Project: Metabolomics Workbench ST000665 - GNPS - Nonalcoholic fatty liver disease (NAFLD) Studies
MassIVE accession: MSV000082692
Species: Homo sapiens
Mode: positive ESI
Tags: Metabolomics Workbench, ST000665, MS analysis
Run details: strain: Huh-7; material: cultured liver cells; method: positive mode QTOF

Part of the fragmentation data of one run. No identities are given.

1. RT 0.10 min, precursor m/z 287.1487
[116.9678,100], [227.0333,71], [166.9809,57], [184.1691,41], [113.0578,36], [252.1945,34], [59.0625,26], [106.9643,24], [270.2230,21], [269.0110,21], [100.1168,13], [184.1107,12], [270.2787,7], [82.0738,4], [81.0757,4]

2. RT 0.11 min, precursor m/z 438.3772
[239.1488,100], [438.3788,77], [421.3588,33], [257.9655,24], [256.9680,19], [133.0860,17], [89.0599,15], [421.3406,15], [149.0246,13], [421.3136,10], [177.1105,9], [59.0641,9], [255.9737,6], [274.9741,6], [378.0619,6], [113.1396,5], [403.2516,5], [396.9864,5], [227.2002,5], [195.0314,4], [195.1201,4], [337.2092,4]

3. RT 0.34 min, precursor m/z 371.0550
[195.0279,100], [268.2510,61], [116.9619,36], [354.1762,28], [250.7905,20], [59.0600,11], [129.0471,11], [268.9322,10], [184.8514,10], [335.0441,9], [328.9880,9], [134.9724,9], [310.7378,8], [353.1576,7], [329.0002,7], [181.0280,7], [259.1778,6], [236.0956,6], [206.0714,5], [197.0039,5], [189.0208,5], [169.0397,5]

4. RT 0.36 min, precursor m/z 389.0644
[195.0362,100], [116.9682,33], [177.0432,21], [371.0540,17], [389.0654,9], [283.0513,5], [134.9786,5], [372.2298,4], [336.2243,3], [152.9889,2], [329.0057,2], [230.0535,2], [88.0634,2], [336.0632,2], [372.1236,2], [354.2319,2], [372.3108,1], [371.1754,1], [329.1676,1], [336.0477,1], [331.2061,1], [133.0857,1]

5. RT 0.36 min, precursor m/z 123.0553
[80.0471,100], [78.0314,43], [53.0390,19], [96.0399,7], [106.0247,6], [51.0236,5], [79.0393,3], [52.0191,3], [95.0549,2], [50.0158,1], [52.0300,1]

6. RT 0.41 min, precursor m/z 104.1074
[104.1093,100], [60.0835,42], [58.0679,37], [59.0767,3], [59.8996,1], [56.0523,1], [57.8896,1]

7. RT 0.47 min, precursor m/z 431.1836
[431.1799,100], [234.9175,16], [136.9406,15], [332.8936,15], [333.1157,2], [349.1704,2], [235.0190,2], [251.0366,2], [370.9167,1], [270.9460,1], [259.0140,1], [370.8419,1], [413.1438,1], [272.9452,1], [176.8777,1], [235.0312,1], [371.0948,1], [371.1409,1], [195.0402,1], [413.1590,1], [160.9015,1], [272.8648,1]

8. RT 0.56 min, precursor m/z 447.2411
[447.2460,100], [430.1245,64], [195.0386,49], [253.0938,16], [430.1871,15], [59.0637,15], [272.0808,8], [399.1913,7], [386.0933,7], [119.0949,5], [135.0789,4], [120.0556,4], [253.0802,3], [387.0443,3], [371.0523,2], [105.0731,2]

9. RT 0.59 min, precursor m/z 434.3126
[417.2189,100], [119.0858,56], [120.0889,37], [135.0803,23], [136.0836,17], [434.3137,11], [121.0923,10], [283.1438,10], [282.1418,6], [137.0862,6], [107.0858,5], [416.2147,4], [108.0887,3], [281.1375,3], [129.0540,3], [59.0622,3], [69.0347,2], [399.2085,2], [147.0656,2], [91.0547,2], [297.1244,2], [133.0644,1]

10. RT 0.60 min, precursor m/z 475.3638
[475.3660,100], [376.2600,83], [59.0624,24], [100.1130,10], [60.0653,4], [302.1865,4], [293.1834,2], [355.0670,2], [119.0847,1], [416.2228,1], [415.2265,1], [83.0850,1], [355.2206,1], [209.1333,1], [375.0769,1], [458.2235,1]

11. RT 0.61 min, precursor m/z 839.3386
[453.1683,100], [425.1363,28], [839.3439,11], [437.2003,2]

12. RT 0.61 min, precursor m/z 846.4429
[415.2108,100], [432.2377,42], [846.4414,15], [119.0858,14], [281.1388,12], [135.0804,6], [295.1179,3], [397.2017,3], [413.8889,2]

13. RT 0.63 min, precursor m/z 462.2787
[462.2766,100], [417.2163,60], [119.0851,24], [120.0901,19], [416.2180,9], [135.0814,8], [136.0839,6], [121.0916,4], [283.1475,3], [147.0658,3], [399.2057,2], [107.0851,2], [445.2162,2], [137.0896,2], [282.1393,2], [69.0362,2], [341.0169,1], [281.1476,1], [133.0676,1], [281.1291,1], [91.0559,1], [402.2649,1]

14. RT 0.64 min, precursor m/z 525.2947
[111.0925,100], [331.2029,7], [175.1185,2], [157.1132,2], [111.0567,1], [96.0690,1]

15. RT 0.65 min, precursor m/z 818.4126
[415.2130,100], [432.2388,56], [387.1824,23], [818.4151,22], [404.2055,16], [119.0861,12], [398.2405,5], [281.1360,5], [135.0800,4], [267.1176,3], [437.1928,2], [801.4379,2], [147.0671,2], [438.1877,2], [404.2972,2], [404.3213,1], [295.1238,1], [454.1661,1], [453.1749,1], [758.3836,1], [413.9148,1], [105.0704,1]

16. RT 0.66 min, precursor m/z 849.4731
[416.2157,100], [417.2190,95], [434.2445,53], [415.2109,51], [418.2211,51], [433.2415,46], [435.2472,24], [432.2400,24], [119.0853,20], [120.0898,11], [281.1379,6], [135.0810,6], [282.1414,5], [283.1464,4], [136.0844,3], [295.1148,2], [435.3178,2], [121.0924,2], [296.1238,2], [453.1760,2], [399.2100,2], [284.1503,1]

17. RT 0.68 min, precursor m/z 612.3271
[198.1272,100], [612.3307,53], [195.0354,33], [552.1414,17], [196.0376,15], [197.0410,10], [91.0541,5], [116.9684,5], [198.1827,5], [237.0862,5], [551.1406,5], [437.1924,4], [552.1103,4], [181.1006,4], [438.2013,4], [197.2020,3], [454.1812,3], [415.2114,2], [198.0442,2], [357.0646,2], [198.2204,2], [197.1132,1]

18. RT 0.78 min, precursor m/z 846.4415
[415.2132,100], [432.2397,46], [846.4442,19], [119.0862,11], [281.1394,6], [135.0805,3], [295.1189,1], [397.2025,1]

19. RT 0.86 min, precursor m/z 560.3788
[560.3792,100], [184.0759,13], [366.1404,10], [543.3477,6], [417.2086,5], [543.3741,5], [500.1955,5], [542.3139,4], [501.2375,4], [542.3453,4], [195.0357,3], [365.1367,3], [291.2307,3], [477.0294,3], [103.0381,3], [247.2078,3], [175.0999,3], [500.2990,3], [543.4037,3], [285.1703,2], [131.0718,2], [361.2748,2]

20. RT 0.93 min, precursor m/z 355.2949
[59.0625,100], [355.2961,64], [319.2317,12], [337.2080,7], [254.1079,6], [302.2279,6], [319.2195,5], [337.2301,4], [163.0764,4], [181.0860,4], [319.1967,3], [320.2614,3], [295.1335,3], [337.2674,3], [320.2764,3], [251.2463,2], [161.0950,2], [338.2534,2], [232.9796,2], [103.0758,2], [272.1108,2], [295.1618,2]

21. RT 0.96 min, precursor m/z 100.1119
[55.0571,100], [83.0870,72], [100.1140,53], [53.0408,5], [54.8968,1], [67.0559,1]

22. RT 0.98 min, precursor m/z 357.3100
[59.0623,100], [357.3101,38], [340.2431,5], [239.1320,5], [100.1081,4], [286.2224,2], [256.9750,2], [109.1138,2], [244.2144,2], [195.9113,2], [59.0838,2], [257.1391,1], [237.1196,1]

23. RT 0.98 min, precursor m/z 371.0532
[195.0350,100], [371.0499,94], [59.0624,51], [116.9681,49], [268.2792,26], [293.0087,24], [329.0052,24], [268.2639,21], [311.0028,20], [268.9543,17], [353.2476,15], [134.9766,14], [353.0473,11], [308.9334,11], [146.8719,10], [95.0843,8], [116.9846,7], [101.9779,6], [130.9899,5]

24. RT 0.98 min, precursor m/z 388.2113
[388.2107,100], [371.2280,26], [371.3229,20], [353.2716,15], [129.0541,14], [163.0743,13], [261.2267,7], [105.0370,6], [371.1955,6], [133.0838,4], [343.1597,4], [279.2265,3], [100.1102,3], [147.0678,3], [315.1649,2], [226.9237,2], [95.0846,2], [88.0778,2], [289.2609,2], [135.1200,2], [116.9670,1], [353.2383,1]

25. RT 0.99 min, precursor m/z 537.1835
[195.0361,100], [116.9669,11], [537.1853,11], [343.2231,5], [134.9780,4], [477.2224,2], [152.9897,2], [337.1988,1], [417.1439,1], [319.1942,1]

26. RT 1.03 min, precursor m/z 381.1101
[381.1094,100], [280.1230,21], [59.0640,12], [260.9579,7], [321.1318,4], [240.9841,3], [195.0337,3], [200.9706,2], [182.0283,2], [321.1386,2], [293.1754,2], [95.0850,2], [364.2810,1], [243.1239,1], [184.0714,1]

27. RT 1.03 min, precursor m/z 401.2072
[59.0621,100], [289.0730,13], [302.2664,9], [341.1600,7], [240.1377,7], [88.0774,6], [365.2820,5], [383.2829,5], [281.1244,3], [343.2879,3], [341.2174,3], [341.0714,3], [341.0924,3], [323.2070,3], [180.1263,3], [201.1573,2], [365.3067,2], [301.1381,2], [301.1553,2], [254.1919,2], [103.0899,2], [101.1186,2]

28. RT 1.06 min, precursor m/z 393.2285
[376.2581,100], [149.0253,21], [333.1502,21], [293.1868,15], [195.0364,12], [302.1883,10], [290.2469,10], [167.0305,7], [290.2842,7], [113.0610,6], [273.1603,5], [100.1155,4], [59.0594,3], [155.1068,3], [59.0673,1]

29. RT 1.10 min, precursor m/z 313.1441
[149.0229,100], [91.0546,87], [313.1433,32], [205.0858,16], [170.1523,16], [295.0884,10], [295.2619,10], [239.0658,7], [253.1466,7], [65.0412,5], [193.0987,5], [296.2569,4], [115.0563,4], [118.0836,3], [169.1704,3], [193.1091,3], [295.2303,3], [277.2499,3], [121.0286,3], [59.0626,2], [278.2506,2], [272.1680,2]

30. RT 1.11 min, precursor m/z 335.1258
[335.1253,100], [256.9654,3]
